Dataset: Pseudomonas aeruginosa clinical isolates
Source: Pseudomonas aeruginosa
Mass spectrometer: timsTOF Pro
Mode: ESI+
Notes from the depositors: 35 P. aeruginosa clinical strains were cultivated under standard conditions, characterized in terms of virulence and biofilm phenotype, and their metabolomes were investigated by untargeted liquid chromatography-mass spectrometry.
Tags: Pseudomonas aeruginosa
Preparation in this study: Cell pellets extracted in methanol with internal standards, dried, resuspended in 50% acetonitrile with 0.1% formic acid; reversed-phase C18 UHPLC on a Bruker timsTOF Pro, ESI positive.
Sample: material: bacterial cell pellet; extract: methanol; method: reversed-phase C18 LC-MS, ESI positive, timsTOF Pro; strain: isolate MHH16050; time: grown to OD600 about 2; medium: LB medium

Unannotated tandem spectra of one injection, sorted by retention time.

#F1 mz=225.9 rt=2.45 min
strong (>30%): 208.9 70.7 125.3 84.6
medium (5-30%): 225.9 209.9 57.8 98.5 82.6 56.8 182.0 85.6 112.4 126.3
weak (<5%): 86.6 154.1 153.1 129.3 121.2 95.5 181.0

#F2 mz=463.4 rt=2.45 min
strong (>30%): 86.6 260.9 84.6 72.7 159.1 257.9 148.1 187.0
medium (5-30%): 102.4 216.9 147.1 130.2 261.9 60.8 240.8 275.9 87.6 160.1 129.2 246.9 69.7 226.8 251.8 114.4 139.2 239.8 55.8 262.9 316.0 162.0 258.9
weak (<5%): 87.6 194.9 110.4 242.9 85.6

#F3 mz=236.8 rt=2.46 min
strong (>30%): 146.1
medium (5-30%): 128.2 91.5 74.7 147.1

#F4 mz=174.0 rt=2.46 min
strong (>30%): 174.0
medium (5-30%): 146.1 130.2 128.2 77.6 105.4 102.4 103.4
weak (<5%): 51.8 129.2 116.3 70.7 84.6 91.5 129.2 174.0 157.1 82.6 92.5 104.4 144.1 91.0 161.0 157.0 144.1

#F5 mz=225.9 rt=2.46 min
strong (>30%): 70.7 208.9 125.3
medium (5-30%): 154.1 84.6 225.9 86.6 153.1 56.8 209.9 181.0 126.3 147.2 130.2 74.6
weak (<5%): 110.4 61.8 145.1 85.6

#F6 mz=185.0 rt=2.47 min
strong (>30%): 70.7
medium (5-30%): 185.0 60.8 157.1
weak (<5%): 184.9 158.1 84.6 112.4

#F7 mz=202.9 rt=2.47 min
strong (>30%): 86.6 130.2 157.1 184.9
medium (5-30%): 202.9 69.7 158.1 103.4 131.2 77.6
weak (<5%): 105.4 57.8

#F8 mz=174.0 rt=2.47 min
strong (>30%): 174.0
medium (5-30%): 77.6 130.2 146.1 117.3 103.4 105.4 78.6 102.4 129.2 70.7 132.2 128.2
weak (<5%): 75.6 91.5 144.1 147.1 174.0 103.4 118.3 116.3 145.1 158.1 139.1 146.1 156.0 174.0

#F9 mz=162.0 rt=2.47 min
strong (>30%): 59.8 58.8 87.5
medium (5-30%): 162.0 76.6 57.7 99.4 120.3 84.6 89.5 145.1 137.1 116.3 122.2 117.3 88.5 109.4 91.5 105.4

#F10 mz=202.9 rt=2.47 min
strong (>30%): 86.6
medium (5-30%): 157.1 130.2 202.9 184.9
weak (<5%): 87.6

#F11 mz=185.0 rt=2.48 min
strong (>30%): 70.7
medium (5-30%): 60.8 185.0 61.8
weak (<5%): 157.1 137.2

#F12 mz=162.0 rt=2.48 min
strong (>30%): 59.8 87.5 99.4
medium (5-30%): 116.3 145.1 58.8 105.4 147.1 65.8 55.8 90.5 79.6 93.5 101.9 63.7 91.5 82.6 162.0 73.7 106.4 141.1 145.1

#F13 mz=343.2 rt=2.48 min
strong (>30%): 70.7 243.9 194.9 86.6 72.7
medium (5-30%): 125.3 147.1 209.8 211.9 55.8 84.6 130.2 132.3 169.1 84.6 195.9 226.9 196.9 252.9 215.4 92.5 110.4 169.1 57.8 71.7 230.9 260.9 57.8 110.4 156.1 267.8 140.1 200.9 146.1 224.8 214.9

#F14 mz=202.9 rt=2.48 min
strong (>30%): 86.6
medium (5-30%): 157.1 202.9 184.9 130.2 69.7 87.6

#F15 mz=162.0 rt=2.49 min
strong (>30%): 59.8 58.8 87.5
medium (5-30%): 116.3 98.4 69.7 99.4 67.7 74.6 106.4 145.1 79.6 89.5 73.6 69.7 74.6 146.1 55.8 162.0
weak (<5%): 147.2

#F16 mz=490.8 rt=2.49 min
strong (>30%): 86.6 84.6
medium (5-30%): 84.6 70.7 130.2 139.2 99.4 229.8 102.4 171.0 343.2 376.4 136.2 342.1 216.9 184.9 133.2 69.7 147.1 260.9 110.4 215.9 227.9 490.8 74.7 126.3 164.0 168.0 122.2 120.3 131.3 211.8 244.8 344.2 198.9 129.2

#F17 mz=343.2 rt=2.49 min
strong (>30%): 70.7 243.9 86.6 72.7
medium (5-30%): 84.6 147.1 125.3 169.1 244.9 214.9 194.9 153.1 226.9 211.9 98.5 84.6 55.8 137.2 210.9 330.0 242.3 73.7 96.5 132.3 133.2 115.3 224.9 71.7 209.8 225.9 126.3 142.1 190.0 201.9 135.2 183.0

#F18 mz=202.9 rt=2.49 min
strong (>30%): 86.6 130.2 84.6
medium (5-30%): 69.7 157.1 184.9 60.8 72.7 56.8 82.6 131.2 55.8 77.6 51.8 70.7
weak (<5%): 140.1 158.1 57.8

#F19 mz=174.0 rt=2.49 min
strong (>30%): 174.0
medium (5-30%): 130.2 103.4 146.1 128.2 105.4 77.6 102.4 129.2 132.2
weak (<5%): 65.7 129.2 131.2 51.8 157.0 86.6 70.7 144.1 158.0 112.3 104.4 174.0 156.0 158.1 132.2 147.1 156.1 157.1

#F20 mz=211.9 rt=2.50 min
strong (>30%): 125.3 194.9 70.7
medium (5-30%): 153.1 195.9 86.6 197.9 169.0
weak (<5%): 71.7 166.0 170.0 211.9 84.6 77.6

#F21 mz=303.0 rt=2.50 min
strong (>30%): 143.2 86.6 133.2
medium (5-30%): 87.6 171.0 72.7 74.7 88.5

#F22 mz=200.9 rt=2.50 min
strong (>30%): 84.6 90.5
medium (5-30%): 86.6 155.1 56.8 96.5 84.6 70.7 129.3 72.7 130.2
weak (<5%): 74.7 130.3 165.9 57.8 73.7 83.6 111.4

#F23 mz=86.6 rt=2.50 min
strong (>30%): 86.6 86.6
medium (5-30%): 69.7 71.7 70.7 57.8
weak (<5%): 47.1

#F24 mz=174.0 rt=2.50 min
strong (>30%): 174.0
medium (5-30%): 130.2 77.6 146.1 103.4 105.4 174.0 102.4 86.6
weak (<5%): 69.7 129.2 101.4 158.0 117.8 129.2 70.7 75.6 95.5 128.2 147.1 132.2 139.1 95.0 156.1 158.1 147.1 157.1 156.1

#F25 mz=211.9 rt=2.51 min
strong (>30%): 125.3 70.7 194.9
medium (5-30%): 153.1 169.0 166.0 154.1
weak (<5%): 170.0 211.9

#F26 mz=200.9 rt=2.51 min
strong (>30%): 84.6 90.5
medium (5-30%): 70.7 84.6 85.6 86.6 72.7 126.3 142.1 130.3 155.1 99.5 133.1 82.6 100.5 127.3 143.1 141.1 78.6 170.9 80.6 94.5 152.1 154.1
weak (<5%): 154.1

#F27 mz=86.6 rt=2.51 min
strong (>30%): 86.6 86.6
medium (5-30%): 70.7 56.8 69.7 57.8 71.7
weak (<5%): 69.7 71.4 47.4

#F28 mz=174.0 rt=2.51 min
strong (>30%): 174.0
medium (5-30%): 130.2 146.1 77.6 70.7 128.2 103.4 105.4 102.4 104.4 129.2
weak (<5%): 91.5 51.8 132.2 86.6 131.2 174.0 95.5 130.2 158.1 85.1 147.1 133.1 158.1 144.2 147.1 143.1 172.0 139.1 144.1 173.9 145.1

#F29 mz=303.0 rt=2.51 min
strong (>30%): 143.2 86.6 133.2
medium (5-30%): 74.7 87.6 171.0 70.7 72.7 144.2 116.3
weak (<5%): 87.6

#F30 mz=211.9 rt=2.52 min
strong (>30%): 125.3 70.7 153.1 194.9
medium (5-30%): 195.9 211.9 169.0 170.0 84.6 166.0 126.3 183.0
weak (<5%): 130.2

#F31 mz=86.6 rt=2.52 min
strong (>30%): 86.6 69.7 86.6
medium (5-30%): 56.8 57.8

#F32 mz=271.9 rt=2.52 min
strong (>30%): 112.4 70.7 159.1 173.0 72.7 86.6
medium (5-30%): 84.6 101.5 72.7 166.0 95.5 196.9 198.9 131.2 153.2 84.6 144.2 157.1 128.2 209.8 100.5 113.4 194.9 142.1 109.4 143.2 192.9 196.9 171.0 85.6 271.9 193.9 170.0 167.0 254.9

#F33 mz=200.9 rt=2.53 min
strong (>30%): 84.6 90.5 86.6
medium (5-30%): 130.2 70.7 98.5 168.9 71.7 59.8 84.6 91.5 55.8 110.4 175.0 142.0 157.1 126.3 56.8 116.2 85.6 160.9

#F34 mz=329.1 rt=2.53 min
strong (>30%): 70.7 229.9 72.7
medium (5-30%): 136.2 183.0 102.4 56.8 212.9 73.7 183.0 230.8 114.9 99.5 212.8 238.9 56.8 97.5 126.3 214.0 133.2 186.9 74.7 119.3 71.7 80.6 101.5 229.8 148.1 169.1 240.8 140.2 230.9
weak (<5%): 275.9 283.0 231.8

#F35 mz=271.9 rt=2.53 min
strong (>30%): 112.4 173.0 70.7
medium (5-30%): 72.7 74.7 71.7 130.2 110.4 84.6 85.6 159.1 210.8 82.6 155.9 149.0 166.9 55.8 86.6 153.1 109.4 84.6 88.5 99.5 141.1 175.0 227.8 177.9 200.9 138.2 154.0 162.1 174.0 141.0
weak (<5%): 142.1 196.9

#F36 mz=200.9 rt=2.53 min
strong (>30%): 84.6 86.6 84.6
medium (5-30%): 130.2 70.7 56.8 157.1 69.7 90.5 153.1 129.3 83.6 156.1 71.7 70.7 125.3 111.4 59.8 72.7 149.0 196.9 184.9 137.1 155.1 142.2 152.2

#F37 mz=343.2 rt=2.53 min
strong (>30%): 70.7 243.9 86.6
medium (5-30%): 147.1 194.9 55.8 72.7 132.3 125.3 86.6 169.1 236.8 152.1 211.9 343.3 74.7 58.8 133.2 196.9 105.4 229.9 115.4
weak (<5%): 198.9 244.9 84.6 98.5 87.6 102.4 135.2 152.1 167.0 226.9 227.9 244.9 275.9

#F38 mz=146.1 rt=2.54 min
strong (>30%): 128.2 146.1
medium (5-30%): 91.5 118.3 77.6 84.6 86.6 90.5 129.2 96.0 129.2 89.5 72.7 83.1 125.7
weak (<5%): 78.6 103.4 51.8 108.3

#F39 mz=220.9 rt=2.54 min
strong (>30%): 130.2 158.1 132.2 157.1 175.0
medium (5-30%): 104.4 103.4 77.6 202.9 105.4 131.2 128.2
weak (<5%): 159.1 133.2

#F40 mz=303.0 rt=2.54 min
strong (>30%): 143.2 86.6 133.2
medium (5-30%): 87.6 72.7 116.3 74.7 70.7 202.9
weak (<5%): 88.5 87.6 144.2 171.1
